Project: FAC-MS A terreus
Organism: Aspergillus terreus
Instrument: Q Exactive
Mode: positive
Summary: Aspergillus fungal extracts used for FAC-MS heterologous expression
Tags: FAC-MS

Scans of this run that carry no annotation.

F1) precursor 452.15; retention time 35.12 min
196.0607/0.44 | 214.0712/0.12 | 225.0660/1.00 | 226.0696/0.08 | 228.0869/0.02

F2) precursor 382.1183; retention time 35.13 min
77.0393/0.02 | 95.0498/0.03 | 105.0340/1.00 | 106.0373/0.04 | 106.0656/0.03 | 134.0603/0.40 | 233.0714/0.02 | 249.0661/0.90 | 250.0697/0.07 | 338.1281/0.05 | 364.1081/0.10 | 382.1187/0.29

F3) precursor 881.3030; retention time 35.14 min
105.0340/0.15 | 161.0963/0.15 | 173.0964/0.92 | 179.1069/0.17 | 191.1069/1.00 | 203.0342/0.56 | 275.0704/0.23 | 293.0811/0.31 | 309.0759/0.34 | 317.1174/0.24 | 319.1328/0.18 | 329.1171/0.51 | 335.1277/0.40 | 345.1118/0.35 | 347.1276/0.33 | 353.1382/0.30 | 363.1225/0.55 | 391.1182/0.23

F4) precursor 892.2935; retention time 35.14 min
196.0607/0.49 | 214.0712/0.18 | 225.0661/1.00 | 226.0698/0.04 | 228.0869/0.11

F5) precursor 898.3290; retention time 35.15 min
173.0963/0.62 | 179.1069/0.17 | 191.1068/1.00 | 203.0341/0.37 | 275.0704/0.22 | 293.0811/0.33 | 309.0758/0.20 | 319.1329/0.21 | 329.1170/0.42 | 345.1119/0.17 | 347.1276/0.54 | 353.1381/0.30 | 363.1224/1.00 | 365.1382/0.34 | 369.0967/0.23 | 391.1179/0.35 | 423.1444/0.26 | 441.1554/0.57

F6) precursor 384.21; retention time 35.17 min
105.0340/0.06 | 106.0374/0.03 | 107.0496/0.02 | 134.0604/0.02 | 136.0760/0.02 | 147.0556/0.02 | 249.0661/1.00 | 250.0697/0.16 | 261.0662/0.15 | 262.0695/0.02 | 278.0927/0.24 | 279.0963/0.04 | 323.1179/0.25 | 324.1215/0.05 | 366.1235/0.99 | 367.1269/0.23

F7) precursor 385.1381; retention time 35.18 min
105.0340/0.03 | 107.0496/0.03 | 147.0554/0.03 | 249.0661/1.00 | 250.0696/0.29 | 251.0723/0.03 | 261.0661/0.17 | 262.0696/0.06 | 278.0927/0.22 | 279.0961/0.08 | 323.1179/0.23 | 324.1213/0.11 | 366.1234/0.79 | 367.1270/0.49 | 368.1301/0.03 | 382.1185/0.03

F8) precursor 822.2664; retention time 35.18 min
105.0340/0.65 | 134.0603/0.15 | 249.0662/0.56 | 250.0695/0.03 | 338.1290/0.05 | 364.1080/0.07 | 382.1188/1.00 | 383.1223/0.10

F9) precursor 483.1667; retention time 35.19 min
86.0607/0.05 | 87.0448/0.20 | 104.0712/0.38 | 105.0341/1.00 | 106.0375/0.06 | 120.0449/0.03 | 173.0964/0.05 | 191.1071/0.06 | 225.0662/0.16 | 226.0711/0.20 | 227.0746/0.03 | 249.0663/0.48 | 264.0771/0.46 | 265.0807/0.05 | 344.1034/0.07 | 353.0919/0.09 | 380.1033/0.22 | 420.1355/0.05

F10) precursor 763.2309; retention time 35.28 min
105.0340/0.69 | 106.0373/0.03 | 134.0603/0.16 | 249.0661/0.61 | 250.0695/0.04 | 338.1287/0.06 | 364.1079/0.08 | 382.1187/1.00 | 383.1223/0.10

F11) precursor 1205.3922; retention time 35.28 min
105.0340/0.43 | 106.0373/0.06 | 134.0602/0.10 | 249.0660/0.58 | 250.0695/0.14 | 261.0662/0.05 | 278.0926/0.21 | 288.1959/0.17 | 323.1177/0.13 | 338.1283/0.04 | 364.1083/0.05 | 366.1229/0.97 | 367.1266/0.11 | 382.1184/1.00 | 383.1211/0.54 | 384.1348/0.32 | 385.1378/0.04 | 387.2281/0.04

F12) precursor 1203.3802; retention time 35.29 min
95.0498/0.02 | 105.0341/0.32 | 134.0603/0.08 | 249.0662/0.33 | 250.0697/0.03 | 338.1285/0.04 | 364.1079/0.05 | 366.1239/0.02 | 382.1176/1.00 | 383.1225/0.13

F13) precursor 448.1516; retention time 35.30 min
149.0236/0.05 | 152.0708/0.15 | 224.0823/0.03 | 416.1249/1.00 | 417.1283/0.16 | 418.1042/0.07 | 432.1203/0.02 | 448.1512/0.84

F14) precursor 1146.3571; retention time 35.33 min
95.0498/0.03 | 105.0340/0.43 | 106.0374/0.05 | 134.0603/0.10 | 249.0661/0.53 | 250.0695/0.11 | 261.0661/0.03 | 278.0927/0.13 | 323.1177/0.08 | 338.1285/0.04 | 364.1076/0.05 | 366.1230/0.68 | 367.1271/0.07 | 382.1181/1.00 | 383.1214/0.41 | 384.1351/0.20

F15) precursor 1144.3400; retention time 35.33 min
95.0498/0.03 | 105.0340/0.34 | 134.0603/0.08 | 249.0662/0.35 | 250.0696/0.02 | 338.1284/0.04 | 364.1078/0.05 | 382.1178/1.00 | 383.1224/0.11

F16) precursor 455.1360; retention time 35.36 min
105.0340/0.47 | 146.0238/0.04 | 196.0607/0.04 | 197.0641/0.05 | 198.0654/0.03 | 225.0661/0.13 | 226.0696/0.12 | 227.0725/0.08 | 249.0661/1.00 | 250.0696/0.08 | 261.0900/0.04 | 264.0770/0.09 | 288.0771/0.05 | 289.1086/0.09 | 352.1078/0.06 | 353.0920/0.05 | 380.1031/0.42 | 381.1065/0.06

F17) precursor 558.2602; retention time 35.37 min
105.0340/0.80 | 106.0374/0.03 | 134.0603/0.22 | 249.0661/0.67 | 250.0696/0.06 | 338.1289/0.06 | 364.1078/0.09 | 382.1187/1.00 | 383.1222/0.13

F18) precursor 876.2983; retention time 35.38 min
180.0655/1.00 | 181.0689/0.04 | 212.0918/0.17 | 225.0658/0.94 | 226.0695/0.05

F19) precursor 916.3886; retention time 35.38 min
180.0656/1.00 | 181.0690/0.03 | 210.0763/0.13 | 212.0919/0.14 | 225.0660/0.97 | 226.0696/0.04

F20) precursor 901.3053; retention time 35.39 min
180.0657/0.66 | 181.0691/0.02 | 210.0763/1.00 | 211.0797/0.04 | 212.0919/0.09 | 225.0660/0.85 | 226.0695/0.04 | 242.1025/0.08

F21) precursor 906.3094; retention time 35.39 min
210.0762/1.00 | 211.0796/0.04 | 225.0660/0.38 | 226.0695/0.02 | 242.1025/0.11

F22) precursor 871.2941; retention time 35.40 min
180.0658/1.00 | 181.0692/0.04 | 191.1069/0.03 | 210.0763/0.05 | 212.0920/0.17 | 225.0661/0.87 | 226.0695/0.04

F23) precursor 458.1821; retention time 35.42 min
161.0963/0.14 | 173.0963/0.81 | 179.1068/0.17 | 191.1069/1.00 | 203.0341/0.49 | 275.0704/0.16 | 293.0811/0.25 | 309.0760/0.27 | 317.1174/0.23 | 319.1332/0.15 | 329.1171/0.47 | 335.1276/0.29 | 345.1121/0.26 | 347.1276/0.30 | 353.1383/0.27 | 363.1225/0.53 | 365.1379/0.11 | 391.1179/0.20

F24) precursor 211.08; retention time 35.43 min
95.0497/0.06 | 139.0629/0.03 | 150.0551/0.02 | 166.0499/0.02 | 167.0579/0.07 | 180.0656/1.00 | 195.0528/0.08 | 196.0562/0.03 | 211.0797/0.15

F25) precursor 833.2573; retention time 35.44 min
105.0340/0.03 | 180.0657/0.07 | 196.0607/0.49 | 210.0764/0.05 | 214.0713/0.18 | 225.0661/1.00 | 226.0697/0.04 | 228.0869/0.11 | 382.1188/0.05

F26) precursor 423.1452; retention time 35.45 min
95.0497/0.03 | 105.0340/1.00 | 106.0373/0.03 | 134.0602/0.31 | 134.0966/0.04 | 173.0962/0.28 | 203.0340/0.05 | 240.2325/0.03 | 249.0660/0.82 | 250.0697/0.07 | 317.1170/0.16 | 329.1172/0.08 | 335.1273/0.03 | 338.1286/0.06 | 345.1119/0.04 | 364.1078/0.11 | 382.1187/0.54 | 383.1219/0.08

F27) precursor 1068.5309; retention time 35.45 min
210.0764/1.00 | 211.0798/0.04 | 225.0661/0.32 | 242.1026/0.10

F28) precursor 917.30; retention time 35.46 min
180.0658/1.00 | 181.0692/0.10 | 196.0609/0.04 | 210.0764/0.30 | 212.0920/0.18 | 213.0956/0.02 | 225.0661/0.89 | 226.0697/0.12 | 242.1026/0.03

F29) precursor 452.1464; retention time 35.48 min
196.0607/0.46 | 214.0712/0.11 | 225.0660/1.00 | 226.0695/0.06 | 228.0869/0.02

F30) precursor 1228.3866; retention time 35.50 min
210.0762/1.00 | 211.0795/0.11 | 225.0659/0.31 | 226.0695/0.05 | 242.1024/0.14
